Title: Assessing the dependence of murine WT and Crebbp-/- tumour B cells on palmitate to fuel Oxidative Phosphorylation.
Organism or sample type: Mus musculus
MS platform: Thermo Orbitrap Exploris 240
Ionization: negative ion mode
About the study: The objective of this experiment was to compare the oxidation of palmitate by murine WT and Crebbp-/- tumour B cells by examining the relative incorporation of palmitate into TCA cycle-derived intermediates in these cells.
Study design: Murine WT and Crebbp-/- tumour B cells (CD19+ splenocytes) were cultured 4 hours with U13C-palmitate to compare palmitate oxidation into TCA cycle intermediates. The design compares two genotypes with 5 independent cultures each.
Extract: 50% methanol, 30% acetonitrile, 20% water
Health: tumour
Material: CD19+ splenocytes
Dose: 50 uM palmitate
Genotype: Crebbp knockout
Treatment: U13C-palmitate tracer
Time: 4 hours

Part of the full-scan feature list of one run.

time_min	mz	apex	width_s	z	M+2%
10.43	174.013	5.2e5	7	-	-
10.43	177.023	4.3e5	6	-	-
10.43	130.023	3.4e5	7	-	-
10.43	131.026	3.0e5	7	-	-
10.43	132.029	2.1e5	7	-	-
10.43	111.009	1.6e5	7	-	-
10.43	178.026	1.5e5	7	-	-
10.43	112.012	8.6e4	7	-	-
10.43	87.036	8.0e4	7	-	-
10.43	179.029	5.1e4	7	-	-
10.43	426.880	4.7e4	37	-	-
10.44	78.959	6.9e5	10	-	-
10.44	348.903	3.1e5	39	1	-
10.44	113.016	7.2e4	7	-	-
10.47	195.906	5.1e5	4	-	-
10.47	350.860	2.2e5	5	-	-
10.47	192.911	1.7e5	6	-	-
10.47	273.883	1.6e5	6	-	-
10.54	463.999	6.5e4	16	-	-
10.54	602.921	6.0e4	17	-	-
10.54	640.140	5.9e4	9	-	-
10.55	254.913	7.6e5	37	-	-
10.55	482.961	7.6e5	19	1	16
10.55	290.968	1.0e5	9	-	-
10.55	539.994	7.9e4	13	-	-
10.55	388.944	5.2e4	8	-	-
10.57	251.962	7.4e4	21	2	-
10.58	78.959	6.3e5	7	-	-
10.58	504.931	1.6e5	20	1	19
10.58	117.929	1.2e5	4	-	-
10.58	152.927	6.8e4	168	-	-
10.58	561.976	6.2e4	16	-	-
10.58	602.907	4.6e4	24	-	-
10.58	274.880	4.4e4	13	-	-
10.58	300.950	4.1e4	19	-	-
10.58	196.910	4.0e4	13	-	-
10.60	314.880	2.6e5	31	-	-
10.60	189.040	5.0e4	10	-	-
10.61	154.966	2.4e5	10	-	-
10.61	149.009	7.5e4	46	-	-
